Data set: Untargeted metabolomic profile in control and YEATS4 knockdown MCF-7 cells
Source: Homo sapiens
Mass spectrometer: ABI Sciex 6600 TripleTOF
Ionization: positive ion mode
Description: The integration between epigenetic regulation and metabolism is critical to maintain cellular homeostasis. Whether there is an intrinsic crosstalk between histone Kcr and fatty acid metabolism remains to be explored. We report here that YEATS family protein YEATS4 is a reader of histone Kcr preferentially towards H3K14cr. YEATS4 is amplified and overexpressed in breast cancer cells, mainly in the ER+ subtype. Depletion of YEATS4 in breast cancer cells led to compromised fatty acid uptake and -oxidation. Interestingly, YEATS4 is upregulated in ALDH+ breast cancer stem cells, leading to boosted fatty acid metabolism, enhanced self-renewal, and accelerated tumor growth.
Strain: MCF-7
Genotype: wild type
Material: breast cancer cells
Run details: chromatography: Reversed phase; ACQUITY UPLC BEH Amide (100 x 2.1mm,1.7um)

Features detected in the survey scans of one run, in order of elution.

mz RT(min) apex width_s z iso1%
316.931 5.06 2.2e3 5 - -
1062.678 5.06 2.1e3 3 - -
388.874 5.06 2.1e3 5 - -
661.699 5.06 2.1e3 4 - -
748.650 5.06 2.0e3 6 - -
659.718 5.06 1.9e3 4 - -
196.002 5.06 1.9e3 5 - -
1006.619 5.06 1.9e3 5 - -
789.697 5.06 1.9e3 4 - -
740.707 5.06 1.9e3 4 - -
691.714 5.06 1.9e3 4 - -
662.694 5.06 1.8e3 5 - -
759.679 5.06 1.8e3 4 - -
690.724 5.06 1.8e3 4 - -
692.701 5.06 1.8e3 4 - -
760.672 5.06 1.8e3 6 - -
1070.608 5.06 1.8e3 7 - -
592.741 5.06 1.8e3 4 - -
711.684 5.06 1.7e3 5 - -
807.683 5.06 1.7e3 4 - -
1104.600 5.06 1.7e3 5 - -
838.684 5.06 1.6e3 3 - -
790.683 5.06 1.6e3 4 - -
840.663 5.06 1.6e3 6 - -
1102.620 5.06 1.6e3 3 - -
1164.623 5.06 1.6e3 4 - -
1002.654 5.06 1.5e3 3 - -
562.726 5.06 1.5e3 4 - -
631.687 5.06 1.5e3 3 - -
1166.606 5.06 1.5e3 4 - -
742.691 5.06 1.5e3 4 - -
412.780 5.07 1.6e4 8 - -
791.281 5.07 1.5e4 3 - -
572.767 5.07 1.2e4 7 1 11
510.761 5.07 8.6e3 6 - -
574.756 5.07 7.4e3 4 - -
770.712 5.07 5.8e3 7 1 23
674.711 5.07 5.8e3 6 1 24
612.710 5.07 5.0e3 5 - -
812.638 5.07 4.3e3 6 - -
